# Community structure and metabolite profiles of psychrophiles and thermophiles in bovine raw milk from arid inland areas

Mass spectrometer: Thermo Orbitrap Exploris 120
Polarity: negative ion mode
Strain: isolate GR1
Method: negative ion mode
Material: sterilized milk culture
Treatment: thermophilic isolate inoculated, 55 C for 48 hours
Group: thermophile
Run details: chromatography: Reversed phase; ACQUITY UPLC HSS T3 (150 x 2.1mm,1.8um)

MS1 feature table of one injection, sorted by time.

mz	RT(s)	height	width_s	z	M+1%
449.3131	331	1.4e4	3	-	-
451.0875	331	7.6e4	3	1	39
371.1248	331	2.9e4	3	-	-
471.3489	331	2.8e4	3	-	-
599.2222	331	2.8e4	4	-	-
125.0247	331	2.5e4	37	-	-
182.9890	331	2.1e4	13	-	-
457.1877	331	2.1e4	23	-	-
182.9938	331	1.8e4	6	-	-
431.1189	331	1.7e4	2	-	-
874.6702	331	1.6e4	4	-	-
356.1721	331	1.6e4	2	-	-
597.0459	332	1.2e5	48	-	-
379.1566	332	1.2e5	3	1	23
791.2877	332	9.8e4	5	1	55
426.2012	332	6.6e4	6	-	-
623.3463	332	5.9e4	2	1	38
645.3282	332	4.6e4	1	-	-
396.1469	332	4.3e4	3	-	-
643.4451	332	3.8e4	3	-	-
395.2127	332	3.2e4	1	-	-
527.1136	332	2.9e4	16	-	-
658.0133	332	2.3e4	18	-	-
607.1200	332	2.1e4	2	-	-
154.9660	332	1.9e4	3	-	-
717.5277	332	1.8e4	4	-	-
329.2702	332	1.5e4	3	-	-
721.4224	332	1.3e4	1	-	-
165.0197	332	1.6e5	86	-	-
217.8543	332	1.3e5	11	-	-
671.2625	332	1.2e5	5	1	48
177.0925	332	1.1e5	2	-	-
277.1815	332	9.6e4	3	1	19
369.1277	332	9.2e4	3	-	-
553.1783	332	9.0e4	31	-	-
699.1397	332	4.2e4	3	-	-
691.3603	332	3.9e4	3	-	-
356.0198	332	3.6e4	37	-	-
568.2712	332	2.5e4	3	-	-
409.1363	332	2.2e4	2	-	-
425.1496	332	2.1e4	2	-	-
827.5645	332	2.0e4	3	-	-
397.2029	332	2.0e4	3	-	-
644.9615	332	7.5e4	2	-	-
485.1350	332	3.8e4	3	1	40
731.2299	332	2.3e4	3	-	-
552.1822	332	2.1e4	23	-	-
216.8474	332	2.0e4	17	-	-
111.0455	332	1.9e4	3	-	-
183.0118	332	1.5e4	2	-	-
517.2620	332	1.4e4	3	-	-
191.1081	333	6.1e4	3	-	-
441.1274	333	3.7e4	3	-	-
977.2134	333	3.6e4	3	-	-
270.9769	333	3.5e4	11	-	-
279.1640	333	3.1e4	2	-	-
239.0523	333	2.0e4	1	-	-
212.1044	333	1.9e4	21	-	-
394.0182	333	1.7e4	2	-	-
280.2372	333	1.6e4	2	-	-
113.0247	333	3.4e4	15	-	-
177.0409	333	2.3e4	6	-	-
328.1143	333	1.5e4	2	-	-
324.1725	333	1.3e4	3	-	-
312.2267	333	4.9e4	5	-	-
386.2555	333	3.0e4	3	-	-
683.0099	333	2.7e4	4	-	-
127.8977	333	2.2e4	11	-	-
376.8578	333	2.0e4	5	-	-
215.8773	333	2.0e4	8	-	-
116.0356	333	1.9e4	3	-	-
351.2215	333	1.1e5	3	1	21
118.9272	333	7.5e4	3	-	-
801.1717	333	2.5e4	5	-	-
179.0353	333	2.1e4	3	-	-
692.3643	333	1.9e4	2	-	-
929.1964	334	7.2e4	2	-	-
281.1257	334	4.5e4	2	-	-
325.2391	334	2.9e4	4	-	-
334.0512	334	2.5e4	18	-	-
868.6454	334	2.4e4	5	-	-
705.3766	334	2.3e4	2	-	-
183.0052	334	2.0e4	5	-	-
256.0728	334	2.0e4	2	-	-
257.1763	334	1.9e4	3	-	-
464.0748	334	1.2e5	3	-	-
123.9024	334	1.1e5	76	-	-
300.2551	334	3.4e4	4	-	-
196.9847	334	2.3e4	4	-	-
451.3228	334	1.4e4	3	-	-
669.2674	334	1.8e5	2	1	42
394.1524	334	6.9e4	2	-	-
599.0443	334	5.6e4	41	-	-
367.1334	334	5.2e4	2	-	-
729.2346	334	4.5e4	2	1	46
375.2757	334	3.8e4	6	-	-
483.1406	334	3.4e4	2	-	-
877.5006	334	3.0e4	4	-	-
234.8204	334	2.2e4	5	-	-
532.1210	334	2.1e4	5	-	-
